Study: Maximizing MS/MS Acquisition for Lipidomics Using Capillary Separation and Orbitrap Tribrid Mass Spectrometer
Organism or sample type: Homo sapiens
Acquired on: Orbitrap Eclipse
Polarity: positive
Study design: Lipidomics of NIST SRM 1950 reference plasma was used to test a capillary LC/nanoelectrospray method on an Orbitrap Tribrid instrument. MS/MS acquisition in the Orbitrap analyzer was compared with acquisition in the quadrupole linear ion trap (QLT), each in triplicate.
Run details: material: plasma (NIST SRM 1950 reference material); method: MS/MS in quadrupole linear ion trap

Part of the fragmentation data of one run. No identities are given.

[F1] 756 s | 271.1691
strong (>30%): 56.9711 68.9710 70.9980 81.0410 88.0490 95.0810 109.0370 142.0190 197.1201 253.1060

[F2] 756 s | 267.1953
strong (>30%): 56.9880 80.9110 83.1020 95.0280 96.9550 109.1190 121.0980 133.0661 134.0421 177.0540

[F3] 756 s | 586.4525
strong (>30%): 87.0560 89.0960 133.1021 371.2220
medium (5-30%): 172.2220 177.0041 201.9851 239.2101 327.1440 569.2120

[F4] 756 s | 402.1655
strong (>30%): 99.0581 119.1001 225.0320
medium (5-30%): 149.0350 167.0581 221.0811 239.0210 295.1430 299.0260 313.0381

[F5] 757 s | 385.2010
strong (>30%): 119.1350 120.0360
medium (5-30%): 91.0601 149.0210 221.0891 222.1290 225.0430 226.0121 239.0630 240.1220

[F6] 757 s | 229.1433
strong (>30%): 100.0350
medium (5-30%): 54.9561 69.0120 83.0301 88.1100 108.0470 109.0490 114.0960 115.0980 150.9451

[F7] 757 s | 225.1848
strong (>30%): 54.9111 81.0571 105.0191
medium (5-30%): 56.9320 69.0150 79.0620 95.0330 109.0940 147.0190 197.1160

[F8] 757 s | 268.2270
strong (>30%): 55.0120 56.9700 81.1090 83.0901 95.0340 121.1251 123.1260 133.0891 177.0880 250.0571

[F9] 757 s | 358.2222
strong (>30%): 99.0930 191.0600
medium (5-30%): 54.9871 85.0110 134.9960 161.0331 269.1140
weak (<5%): 225.0990

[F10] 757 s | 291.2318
strong (>30%): 121.0500 197.0690
medium (5-30%): 57.0010 105.0110 273.2361
weak (<5%): 85.1150 95.0350 109.0640 123.0830 213.1180

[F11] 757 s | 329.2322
strong (>30%): 98.9751
medium (5-30%): 85.0030 95.0631 109.0380 111.0391 175.0390 181.0870 222.0331 239.9960 311.1141

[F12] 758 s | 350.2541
strong (>30%): 133.1080 171.0750
medium (5-30%): 73.9840 95.0110 98.9611 123.0600 143.0671 202.0340 250.1090 332.1730

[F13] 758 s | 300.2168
strong (>30%): 69.0050 123.1380 133.0430 173.0850 213.1990 214.8990 241.1651 242.1100 255.1600 283.2440

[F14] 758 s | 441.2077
strong (>30%): 99.0461 119.0411
medium (5-30%): 133.0681 352.1370
weak (<5%): 423.2700

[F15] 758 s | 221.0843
strong (>30%): 149.0470
medium (5-30%): 73.0671 75.0940 90.9800 92.9700 105.0660 123.0110 145.0011 177.1040 209.0290

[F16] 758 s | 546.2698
strong (>30%): 119.1490 133.0910
medium (5-30%): 115.0470 120.1070 123.0790 130.0880 529.1121
weak (<5%): 111.1000 132.1051 284.7340

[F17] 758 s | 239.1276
strong (>30%): 56.9141 72.9790 91.0380 95.1151 105.0490 123.1340 221.0670
medium (5-30%): 81.1120 89.0220 137.0270

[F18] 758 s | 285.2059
strong (>30%): 56.9691 66.9880 69.0111 81.0730 84.0380 85.0570 98.9630 141.9500 159.8760 267.2291

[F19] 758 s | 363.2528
strong (>30%): 56.9100 84.0571 102.0561 123.1311 143.0901 148.9301 184.0721 193.1950 202.0970 215.9601

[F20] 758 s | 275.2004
strong (>30%): 105.0981 197.0130
medium (5-30%): 83.0330 95.0781 106.9660 149.0650 172.9711 174.9610 205.0410 257.1520

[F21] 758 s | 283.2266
strong (>30%): 88.1171 142.1021
medium (5-30%): 54.9100

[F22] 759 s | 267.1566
strong (>30%): 56.9770 69.0411 95.0951 99.0160 107.0590 123.0960 133.0890 151.0640 207.1040 249.0820

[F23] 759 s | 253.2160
strong (>30%): 56.9681 68.9940 95.0400 99.0061 123.0490 141.0260 197.0800 235.1140
medium (5-30%): 81.0990 109.0851

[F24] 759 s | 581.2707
strong (>30%): 119.0790 135.1350
medium (5-30%): 106.0710 118.0920 129.0341 133.0680 149.1720 268.0630 284.0970 430.1430

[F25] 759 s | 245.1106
strong (>30%): 189.0461 204.0010
medium (5-30%): 83.0701 98.9860 144.9671 161.0291 162.9640 171.0800 217.0440 227.0190

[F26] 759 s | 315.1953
strong (>30%): 54.9411 57.0570 81.0940 91.0151 92.0800 139.0401 148.9980 187.0701 203.1210 226.0840

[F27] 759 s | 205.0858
strong (>30%): 150.1400 164.0051 164.9850
medium (5-30%): 88.0570 122.1230 146.0700 148.9731 160.0470 188.1301 191.2050

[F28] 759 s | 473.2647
strong (>30%): 58.9140 88.0400 118.9981 133.0930
medium (5-30%): 74.0130 88.9511 123.0830 136.0540 165.0201 455.4830

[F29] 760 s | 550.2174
strong (>30%): 221.0220 222.0141 222.8900 224.0450 226.9921 239.0021 240.2170 241.1310 297.0540 300.9310

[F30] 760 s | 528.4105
strong (>30%): 114.0851 119.1120 133.0690
medium (5-30%): 84.9860 89.0600 102.0401 327.1060 330.9990 387.1980 511.2760

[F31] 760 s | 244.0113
strong (>30%): 69.0201 111.0561 115.0270
medium (5-30%): 94.0200 97.0700 160.0120 161.9290 190.0580 204.0420 218.0550

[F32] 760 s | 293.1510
strong (>30%): 101.0640 123.0061
medium (5-30%): 57.0151 95.0441 121.0691 149.0820 202.0480 208.9780 237.0381 275.2210

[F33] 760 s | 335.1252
strong (>30%): 124.0960 136.0331 295.1070
medium (5-30%): 56.9070 81.0390 123.1451 149.9951 242.1990 293.9670 318.0741

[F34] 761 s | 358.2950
strong (>30%): 99.0971 191.0750
medium (5-30%): 54.8991 85.0891 135.0860 161.0921 269.1430
weak (<5%): 56.9330 225.0311

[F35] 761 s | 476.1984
strong (>30%): 123.0871 202.0840 225.0610 239.0880 242.1170 284.2680 284.9241 297.9320 334.7721 371.9831

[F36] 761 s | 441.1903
strong (>30%): 99.0281 119.0851
medium (5-30%): 352.0300
weak (<5%): 123.1190 135.1071

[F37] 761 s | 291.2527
strong (>30%): 121.0140 197.0450
medium (5-30%): 56.9951 105.0840 175.0781 273.1310
weak (<5%): 88.9811 109.1150 123.0720 213.0760

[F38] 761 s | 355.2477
strong (>30%): 72.9641 90.9861 119.0940 284.9701
medium (5-30%): 56.9650 103.0870 135.0750 157.0810 185.1070 269.0121

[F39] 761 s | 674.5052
strong (>30%): 89.0120 111.1491 115.0780 117.0970 133.0840 154.1910 175.1140 459.6680 487.2560 656.2141

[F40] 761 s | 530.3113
strong (>30%): 116.0530 119.1281 120.0360
medium (5-30%): 74.0281 88.1040 100.1130 102.0010 133.0370 502.1311 512.2661

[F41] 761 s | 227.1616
strong (>30%): 54.9841 83.0891
medium (5-30%): 56.9171 68.9810 73.0230 95.0910 109.0910 123.1490 209.1870
weak (<5%): 81.0260

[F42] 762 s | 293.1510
strong (>30%): 161.0280 221.1160
medium (5-30%): 56.9400 123.0210 165.0420 171.0990 175.0181 179.0260 203.0981 236.0930

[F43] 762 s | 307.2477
strong (>30%): 56.9641 58.9271 120.9710 212.9970 289.1840
medium (5-30%): 81.0711 109.1430 123.1170 173.1770 175.0650

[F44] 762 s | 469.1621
strong (>30%): 102.0880 123.0690 182.1050 202.0170 216.0940 313.3430 321.1320 409.2230 451.3221
medium (5-30%): 298.1940

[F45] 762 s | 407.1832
strong (>30%): 123.1271 203.0870 243.0211 347.2070 371.3170 389.2140
medium (5-30%): 135.0291 143.1181 164.8340 319.2211

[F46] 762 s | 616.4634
strong (>30%): 88.0990 88.9670 119.1311 133.0831 177.0971
medium (5-30%): 71.0900 102.1080 117.1160 202.2210 598.4230

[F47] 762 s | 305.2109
strong (>30%): 164.0520
medium (5-30%): 56.9711 68.9810 81.0870 109.1300 123.1030 135.1440 199.1091 259.1350 287.0740

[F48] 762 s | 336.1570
strong (>30%): 136.0570
medium (5-30%): 123.0730 124.0210 149.1060 161.9720 171.0190 172.9680 236.1321 293.9650 295.0530

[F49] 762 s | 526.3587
strong (>30%): 102.1131 189.1060 287.1620 375.8180
medium (5-30%): 100.0161 101.0400 184.1611 202.0331 347.1330 463.0270

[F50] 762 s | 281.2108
strong (>30%): 68.9821 107.0591 133.0910 135.0760
medium (5-30%): 56.9491 61.0370 85.0530 91.0601 111.0141 266.9500

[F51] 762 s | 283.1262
strong (>30%): 88.0780 142.1060
medium (5-30%): 54.9081

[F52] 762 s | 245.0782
strong (>30%): 189.0720 204.0060
medium (5-30%): 82.9510 84.1070 99.0350 145.0741 160.9470 162.9960 203.0760 217.0660

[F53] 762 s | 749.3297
strong (>30%): 437.2151
medium (5-30%): 123.0231 297.1031 335.1380 415.2171 436.7971 442.9771 453.0930 613.1920 654.2200

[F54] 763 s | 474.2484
strong (>30%): 119.1061 120.1410
medium (5-30%): 59.9840 133.0721 458.1450
weak (<5%): 123.1460 134.0220 135.0180 136.1260 457.2570

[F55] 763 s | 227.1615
strong (>30%): 54.9180 55.9271 66.9750 81.0290 83.1190 88.0070 95.1210 109.0550
medium (5-30%): 56.8990 59.9030

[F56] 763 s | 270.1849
strong (>30%): 54.9080 56.9961 71.0270 91.0161 99.0440 100.0610 119.0240 158.0880
medium (5-30%): 95.0971 109.1200

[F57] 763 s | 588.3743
strong (>30%): 227.1371 383.3680 399.2760 553.4420
medium (5-30%): 89.0420 109.1170 155.1240 173.0080 189.1250 381.1120

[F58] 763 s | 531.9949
strong (>30%): 102.1120 118.0860 123.1380 133.0921 202.1780 216.0520 284.7680 412.7041 460.3961
medium (5-30%): 514.0571

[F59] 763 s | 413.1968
strong (>30%): 119.1011 120.0571
medium (5-30%): 102.0741
weak (<5%): 133.1501 133.9840 361.2021

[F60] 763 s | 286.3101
strong (>30%): 201.0900 268.2831
medium (5-30%): 56.9671 69.0230 71.0250 82.9820 84.9470 111.0630 135.0250 251.1360

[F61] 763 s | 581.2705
strong (>30%): 119.0780 120.0910 132.9990 135.0460 431.1530
medium (5-30%): 91.0620 110.9720 136.0231 268.8720 430.0571

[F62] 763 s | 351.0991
strong (>30%): 101.0130 102.1010 121.1010 122.9950 133.1580 193.1291 202.0361 219.1111 227.9721 333.1771

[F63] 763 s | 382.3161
strong (>30%): 57.0110 71.0500 84.9581 96.9800 102.0290 114.9790 173.0660 284.8350 322.3570 365.1320

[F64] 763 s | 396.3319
strong (>30%): 56.9461 85.0940 88.0590 89.0111 101.0170 133.1020 195.0280
medium (5-30%): 177.0591 238.9780 379.3190

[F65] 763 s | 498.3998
strong (>30%): 89.0680 100.1020 102.1180 123.0700 133.0760 177.0710 202.0910 283.1590 452.2031 485.2941

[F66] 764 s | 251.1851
strong (>30%): 56.9790 58.9111 150.0030 196.1940 224.1640 235.1871
medium (5-30%): 59.9360 101.0110 148.9251 210.1730

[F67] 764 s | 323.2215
strong (>30%): 56.9591 81.0340 98.9420 109.0550 121.0030 123.0630 133.0361 135.0710 263.2160 305.2950

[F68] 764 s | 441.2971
strong (>30%): 99.0571 119.0680
medium (5-30%): 133.1380 135.0060 352.1560
weak (<5%): 102.1280 123.0710

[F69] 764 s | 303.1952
strong (>30%): 81.0900 99.0560 102.0080 121.0580 133.1610 165.0050 201.1011 257.1520 275.2211 285.2791

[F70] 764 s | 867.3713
strong (>30%): 437.1890 453.1680
medium (5-30%): 222.9361 437.5180 438.1680 452.1731
weak (<5%): 147.0220 285.1400 555.1771 557.1821

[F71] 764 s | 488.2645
strong (>30%): 74.0881 119.0311
medium (5-30%): 102.0871 135.0811 415.2350
weak (<5%): 281.1840

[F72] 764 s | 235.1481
strong (>30%): 56.9901 91.0630 179.0820
medium (5-30%): 95.0610 105.0751 119.0591 123.0670 133.0040 157.0510 217.1510

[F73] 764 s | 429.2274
strong (>30%): 119.0741 133.0871 358.9341
medium (5-30%): 73.0400 91.0470 99.0040 139.0371 149.0480 203.1781 204.1530

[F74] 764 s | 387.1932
strong (>30%): 128.9850 331.0970 332.1770
medium (5-30%): 100.9970 111.0310 123.0940 147.0040 174.9880 202.0791 284.9160

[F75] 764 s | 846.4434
strong (>30%): 119.0800
medium (5-30%): 135.0820 225.0761 239.2691 281.0600 298.9481 415.0590 415.3870 628.6100 778.6310

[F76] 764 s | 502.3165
strong (>30%): 88.0731
medium (5-30%): 89.0630 119.0320 120.0560 121.0120 149.0891 299.0020 409.0620 415.0561
weak (<5%): 485.3160

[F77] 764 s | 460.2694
strong (>30%): 119.1210 120.1111
medium (5-30%): 135.0770 136.0870 148.9540 225.0381 227.0820 297.1250 301.0450 443.2681

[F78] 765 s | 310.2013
strong (>30%): 59.0430 101.0411 265.0580
medium (5-30%): 59.9931 84.9501 97.1360 123.0800 124.0120 236.0591 247.1390

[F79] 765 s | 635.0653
strong (>30%): 61.9571 617.1191
medium (5-30%): 121.0391 281.1130 437.3540 464.4731 579.1390 599.3450 614.0670 618.0461

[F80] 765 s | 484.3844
strong (>30%): 89.0080 133.0730 202.1090 216.1320 285.1741 335.1560 484.3790
medium (5-30%): 100.1060 102.1090 123.0711

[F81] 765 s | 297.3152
strong (>30%): 133.0930
medium (5-30%): 54.9330 56.9410 68.9840 73.0051 80.9771 225.1180 227.0260 279.1841
weak (<5%): 95.0200

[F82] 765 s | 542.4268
strong (>30%): 88.9110 100.0970 133.0340 177.1021 195.1480 216.1050 327.2111
medium (5-30%): 127.0810 239.0520 283.2310

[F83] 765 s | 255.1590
strong (>30%): 56.9341 69.0130 83.0330 157.0170 195.0830 199.1151
medium (5-30%): 95.0890 97.0550 109.0971 237.1300

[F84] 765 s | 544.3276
strong (>30%): 88.0890 119.1190 544.3350
medium (5-30%): 88.9920 102.0530 113.0530 129.9921 133.0390 184.0941 415.1540

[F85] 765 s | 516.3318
strong (>30%): 102.1121 119.0551
medium (5-30%): 135.0701
weak (<5%): 100.0311 415.1530

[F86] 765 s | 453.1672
strong (>30%): 142.0981 156.1230 354.2880
medium (5-30%): 100.0270 138.1530 195.0720 210.2571 239.0610 281.2980 436.0760

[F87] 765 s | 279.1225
strong (>30%): 148.9960
medium (5-30%): 56.9670 87.0060
weak (<5%): 59.0401 68.9880 133.0910 223.0251

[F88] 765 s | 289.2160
strong (>30%): 99.0530 121.0380 148.0010 166.0450 271.2410
medium (5-30%): 72.9980 85.0461 135.0880 229.0150 243.1241

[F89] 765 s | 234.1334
strong (>30%): 111.0470 155.0661 173.0540 217.0280
medium (5-30%): 44.9131 54.9270 56.9341 69.0191 121.9510 199.0861

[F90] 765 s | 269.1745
strong (>30%): 99.1031
medium (5-30%): 54.9141 56.9701 69.0601 81.0770 83.0561 95.0920 109.1380 123.0731
weak (<5%): 213.1040

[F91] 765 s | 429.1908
strong (>30%): 119.1001 133.1111 358.9831
medium (5-30%): 73.0291 91.0301 99.0780 149.0451 166.9700 203.1051 204.0411

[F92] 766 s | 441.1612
strong (>30%): 98.9881 119.0780 352.1360
weak (<5%): 123.0500 127.0700 132.9770 135.0190

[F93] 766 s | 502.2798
strong (>30%): 88.1221 121.0210
medium (5-30%): 89.0890 119.1160 120.0620 281.0640 299.0600 344.8800 409.2110 485.3120

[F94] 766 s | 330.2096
strong (>30%): 91.0201 149.0051
medium (5-30%): 80.9840 95.0640 98.9220 241.0170 249.0490 277.0821 295.2391 312.1770

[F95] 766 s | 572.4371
strong (>30%): 88.9830 133.0620 383.2371
medium (5-30%): 71.0250 85.0201 108.8880 119.1050 229.2880 371.0770 415.1800

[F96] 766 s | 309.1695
strong (>30%): 58.9571 123.0340
medium (5-30%): 56.9720 81.0490 83.0040 107.1040 109.1040 133.1510 207.0770 291.1340

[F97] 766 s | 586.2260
strong (>30%): 452.1400
medium (5-30%): 89.0270 133.0770 451.2150
weak (<5%): 86.9300 239.0720 283.1670 421.8380 437.0920

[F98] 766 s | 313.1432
strong (>30%): 54.9111 81.0420 90.9980 92.0780 97.0610 139.1130 149.0130 187.0910 203.1150 226.1560

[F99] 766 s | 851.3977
strong (>30%): 437.2490 438.1830 439.1241
medium (5-30%): 81.0210 412.1441 439.5290 794.4320 835.2780
weak (<5%): 247.2811 503.3170

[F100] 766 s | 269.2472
strong (>30%): 99.0470 100.0760
medium (5-30%): 55.9270 56.9420 69.0291 71.0270 83.0820 95.0891 109.1270 119.0320

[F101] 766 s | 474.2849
strong (>30%): 119.0640 120.0760
medium (5-30%): 59.9910 111.0420 128.9810 133.0370 135.1350 189.0590
weak (<5%): 134.1051 148.9221

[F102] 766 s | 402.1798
strong (>30%): 99.0090 100.0540 120.1360 225.0591 226.0771 239.1580 240.0930 296.1291
medium (5-30%): 222.0820 314.0570

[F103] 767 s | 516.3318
strong (>30%): 102.1111 119.0810
medium (5-30%): 85.0751 103.1391 120.1090 123.1050 202.1810 225.1300 285.1370 499.2681

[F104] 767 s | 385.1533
strong (>30%): 331.1731
medium (5-30%): 83.0660 174.9241 227.0870 231.0941 275.1010
weak (<5%): 71.0331 101.0840 119.0800 120.1451

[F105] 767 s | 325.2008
strong (>30%): 209.0280 237.0640 269.1710
medium (5-30%): 56.9730 97.0090 132.9891 181.0520 251.0170 289.3260 307.2320

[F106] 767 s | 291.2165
strong (>30%): 121.0421 197.0441
medium (5-30%): 56.9181 95.0680 104.9880 123.0141 149.0710 164.9301 213.0880 273.0130

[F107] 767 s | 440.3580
strong (>30%): 89.0410 104.0990 119.0400 133.0360 183.8320
medium (5-30%): 56.9620 71.0950 120.0100 164.0140 184.1421

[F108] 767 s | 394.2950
strong (>30%): 85.0331 394.2990
medium (5-30%): 60.0011 80.9850 95.0160 123.0640 136.0891 159.0391
weak (<5%): 107.0880 135.1140

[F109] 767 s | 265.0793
strong (>30%): 57.0081 69.0230 81.0111 95.0370 109.0941 133.0750 135.1220 149.0290 209.1970 247.1521

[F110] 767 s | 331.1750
strong (>30%): 99.0151 174.9630
medium (5-30%): 56.9861 70.9970 83.0820 91.0710 108.0871 231.1050 275.1281 313.1360

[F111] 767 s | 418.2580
strong (>30%): 120.1581 121.0370
medium (5-30%): 88.0760 133.1210 135.0850 136.0491 142.0990 191.0460 209.1911 331.0201

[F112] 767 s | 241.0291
strong (>30%): 54.9720 56.9710 69.0741 81.0870 95.0701 97.1080 109.0760 111.1000 121.1110 223.0921

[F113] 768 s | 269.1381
strong (>30%): 54.9860 56.9290 99.0640 99.9950 119.1031
medium (5-30%): 68.9390 71.0160 91.0530 109.0370 158.1230

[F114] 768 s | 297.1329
strong (>30%): 56.9790 133.0660 134.0670 227.0390 228.0060 280.2100
medium (5-30%): 69.0990 95.0990 99.0770 284.1190

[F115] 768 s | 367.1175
strong (>30%): 225.9690 244.0011
medium (5-30%): 58.9190 85.0070 102.0711 123.0770 164.9480 203.0180 307.2650 331.1371

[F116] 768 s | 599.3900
strong (>30%): 216.1111 298.1471 385.1630
medium (5-30%): 102.0960 123.1380 133.1231 437.1940 467.4050 499.3441 581.6990

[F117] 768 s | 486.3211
strong (>30%): 88.0540 102.1420 119.0520
medium (5-30%): 59.9770 74.0630 100.0510 134.9860 184.1631
weak (<5%): 386.2090 415.1090

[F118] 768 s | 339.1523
strong (>30%): 133.0800 221.0580 321.2231
medium (5-30%): 57.0030 81.0350 83.0960 95.0020 204.8581 205.1761 283.1080
